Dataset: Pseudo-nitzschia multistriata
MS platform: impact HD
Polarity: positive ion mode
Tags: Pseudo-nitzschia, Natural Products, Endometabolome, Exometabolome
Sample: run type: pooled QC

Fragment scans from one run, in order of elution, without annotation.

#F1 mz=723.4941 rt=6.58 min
383.133:15 439.198:59 440.203:13 495.263:315 496.266:95 497.273:18 549.499:11 551.327:359 552.330:135 553.332:20 607.390:269 608.393:112 609.398:25 663.453:161 664.457:88 665.465:17 685.437:999 686.441:362 687.445:40 703.455:16

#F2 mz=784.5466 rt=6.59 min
118.091:36 122.065:999 123.008:24 123.067:67 124.055:341 125.059:34 183.043:16 369.180:17 439.196:49 440.203:21 495.263:263 496.268:70 549.481:23 551.329:248 552.330:128 607.391:221 608.397:139 609.409:35 663.457:203 664.465:64 781.431:26 782.447:18

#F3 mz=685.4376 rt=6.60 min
685.437:999

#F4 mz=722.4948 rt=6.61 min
383.131:19 439.196:95 440.201:17 495.262:492 496.265:165 497.271:27 551.326:538 552.331:190 553.332:41 607.390:416 608.394:172 609.398:37 663.455:206 664.461:109 665.461:27 685.438:999 686.442:192 703.448:17

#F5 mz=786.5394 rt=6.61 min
122.065:999 123.021:14 123.069:115 124.056:646 125.063:30 127.092:51 194.982:21 253.090:12 439.200:39 495.264:356 495.322:12 496.267:120 497.276:32 551.329:340 552.330:136 553.331:33 607.392:352 608.398:101 609.393:37 663.455:289 664.461:84 665.451:31

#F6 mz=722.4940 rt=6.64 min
383.128:15 439.197:94 440.200:25 495.262:471 496.266:120 497.269:22 551.326:476 552.329:158 553.334:41 607.390:403 608.395:157 609.399:31 663.454:189 664.459:96 665.459:25 685.436:999 686.439:187

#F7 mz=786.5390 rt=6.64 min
105.035:31 122.065:999 123.066:83 124.056:460 125.052:25 127.093:52 179.045:19 194.978:70 413.171:20 439.201:49 453.225:18 495.263:280 496.270:161 551.327:320 552.330:169 553.328:35 597.490:17 607.388:352 608.395:111 663.451:183 664.457:91 665.458:23

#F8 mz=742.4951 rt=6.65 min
80.012:184 135.090:39 137.027:89 179.044:46 181.056:49 194.981:999 195.980:65 196.984:41 225.055:50 495.263:229 496.266:55 547.463:74 549.486:118 550.492:52 551.328:213 552.324:85 569.455:76 607.388:78 608.403:114 663.437:57 663.471:98 685.420:64

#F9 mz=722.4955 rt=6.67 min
181.059:12 383.126:14 439.198:88 440.190:24 495.261:477 496.266:136 497.269:13 547.468:19 549.484:36 550.494:13 551.325:380 552.330:155 553.331:32 607.393:336 608.395:172 609.396:25 663.453:144 664.460:88 665.473:19 685.438:999 686.440:235 703.444:17

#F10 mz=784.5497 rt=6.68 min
121.057:42 122.065:999 123.069:80 124.055:337 208.981:32 255.103:59 309.149:60 422.174:37 495.266:156 496.256:57 511.259:31 551.326:177 552.330:98 553.345:41 607.389:229 608.399:54 663.456:68 665.456:46 781.438:35

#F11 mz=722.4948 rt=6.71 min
97.066:18 237.202:16 415.210:29 439.195:120 440.199:38 495.262:467 496.265:144 497.270:39 549.488:37 550.489:18 551.326:437 552.327:164 553.328:39 607.391:367 608.394:186 609.394:22 610.392:21 663.454:238 664.460:99 665.459:28 685.436:999 686.444:177

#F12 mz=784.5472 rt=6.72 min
122.066:999 123.068:120 124.056:400 155.042:58 197.056:106 209.060:65 371.151:58 387.197:69 397.183:72 407.195:57 481.239:55 495.261:114 496.265:54 551.328:162 552.337:90 607.391:92 608.394:128 663.459:155 664.453:87

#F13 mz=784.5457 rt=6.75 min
118.092:80 122.064:999 123.070:101 124.055:194 137.029:54 293.124:47 295.140:50 312.135:65 365.137:80 393.214:60 401.164:62 404.193:49 471.222:58 495.260:91 551.325:258 552.333:109 553.336:52 607.395:106 608.394:99 663.451:88 781.433:48 782.446:73

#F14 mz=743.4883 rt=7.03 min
123.010:74 194.981:999 195.985:74 249.132:44 269.085:52 291.143:62 344.213:48 439.188:41 495.264:131 496.265:50 547.467:74 549.490:152 550.480:62 551.320:56 569.310:49 571.475:114 608.384:50 703.424:62 741.469:43 743.484:135

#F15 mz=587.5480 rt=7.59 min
123.010:88 181.060:72 197.058:107 255.102:65 329.143:57 397.171:48 580.934:53 585.436:49 585.483:55 587.548:999

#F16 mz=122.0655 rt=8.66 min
76.998:169 79.015:101 96.009:98 105.010:52 106.013:63 106.032:323 107.039:233 108.043:78 120.046:115 122.065:999

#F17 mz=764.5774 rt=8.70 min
102.094:120 103.099:65 198.953:999 199.958:36 216.963:187 299.178:37 421.205:30 435.184:55 437.188:27 487.234:61 488.247:26 509.217:61 511.241:38 565.122:28 685.430:21 691.430:50 761.468:27

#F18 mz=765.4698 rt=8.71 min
102.094:150 176.967:28 198.952:916 199.960:93 216.966:301 299.184:68 301.203:26 341.137:26 367.170:30 435.190:104 437.195:50 487.235:133 489.246:30 509.223:128 510.226:45 511.239:37 565.109:26 685.443:29 691.434:60 692.424:28 763.450:437 765.468:999

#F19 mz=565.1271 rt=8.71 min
123.008:22 198.058:20 436.961:52 437.971:49 438.974:22 481.258:28 563.113:27 565.129:999

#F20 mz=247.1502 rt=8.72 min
104.958:34 107.026:119 124.056:999 125.060:35 148.060:225 149.061:32 165.088:96

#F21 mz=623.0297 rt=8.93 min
172.953:97 254.963:68 267.930:67 274.918:78 287.932:72 329.951:68 331.944:162 333.942:66 351.947:129 393.960:221 394.967:81 395.968:92 413.969:272 415.965:188 455.982:207 457.979:66 475.989:241 477.985:480 540.002:999 541.002:210 558.012:430 623.033:987

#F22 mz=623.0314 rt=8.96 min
245.918:43 274.920:68 289.934:53 290.910:46 311.939:51 331.943:106 351.950:63 352.940:67 393.963:204 395.960:49 411.974:56 413.973:97 414.965:41 415.967:141 455.982:180 457.981:45 475.990:215 477.986:412 540.004:999 541.008:120 558.013:366 623.031:892

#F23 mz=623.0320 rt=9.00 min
245.919:65 269.919:53 289.927:85 331.944:78 351.948:88 353.948:63 393.960:270 395.962:65 396.954:49 413.973:93 415.967:186 416.947:47 455.983:205 457.976:51 475.988:228 477.984:353 478.985:47 540.003:999 541.006:129 558.016:335 559.013:71 623.031:921

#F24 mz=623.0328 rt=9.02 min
125.961:56 287.937:56 289.928:60 290.912:44 331.944:99 333.935:46 351.950:104 353.946:64 391.967:47 393.962:152 395.962:46 413.966:117 415.964:147 455.981:171 457.974:52 475.989:163 477.985:316 540.004:999 541.008:142 558.014:332 559.014:46 623.032:898

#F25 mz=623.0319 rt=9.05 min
289.928:69 291.924:66 329.947:67 331.943:121 333.940:71 351.948:83 353.943:46 373.953:56 393.963:263 395.961:49 411.972:48 413.968:183 415.965:135 455.980:197 457.977:70 475.991:286 477.984:430 540.003:913 541.007:111 558.015:326 559.018:44 623.032:999

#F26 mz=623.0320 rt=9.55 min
287.931:57 289.929:81 329.947:45 331.942:120 333.938:43 351.950:86 353.944:49 373.953:43 393.961:224 411.976:42 413.970:144 415.965:139 455.981:204 457.979:64 475.988:218 477.985:293 478.982:49 540.003:949 541.005:143 558.014:341 559.018:44 623.032:999

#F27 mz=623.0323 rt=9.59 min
269.920:36 287.932:70 289.930:62 309.936:38 331.943:84 349.952:44 351.950:88 353.944:43 393.962:225 395.957:41 413.970:125 415.965:141 455.982:202 457.973:54 475.989:211 477.984:417 478.984:49 540.003:849 541.007:94 558.014:325 559.018:35 623.032:999

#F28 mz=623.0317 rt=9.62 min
269.922:41 289.929:59 291.925:39 329.948:51 331.942:146 351.950:63 353.945:63 373.955:46 393.963:207 395.958:50 413.970:144 415.965:92 455.981:186 457.978:66 475.990:213 477.985:341 478.982:50 540.004:935 541.006:112 558.014:322 559.017:58 623.032:999

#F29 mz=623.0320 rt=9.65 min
269.918:39 287.934:46 289.929:76 290.914:46 331.943:113 333.939:38 351.950:96 353.945:48 371.960:44 373.956:42 393.962:201 395.961:39 413.969:126 415.966:146 455.980:171 457.976:70 475.989:219 477.983:382 540.004:890 541.009:120 558.014:331 623.032:999

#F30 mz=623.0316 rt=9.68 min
125.961:42 269.922:41 289.928:38 291.923:41 311.934:42 329.945:44 331.941:99 333.939:39 351.949:76 393.963:212 413.969:143 415.964:148 455.983:179 457.977:39 475.987:198 477.984:336 478.983:47 540.004:847 541.006:118 558.015:289 559.020:50 623.033:999
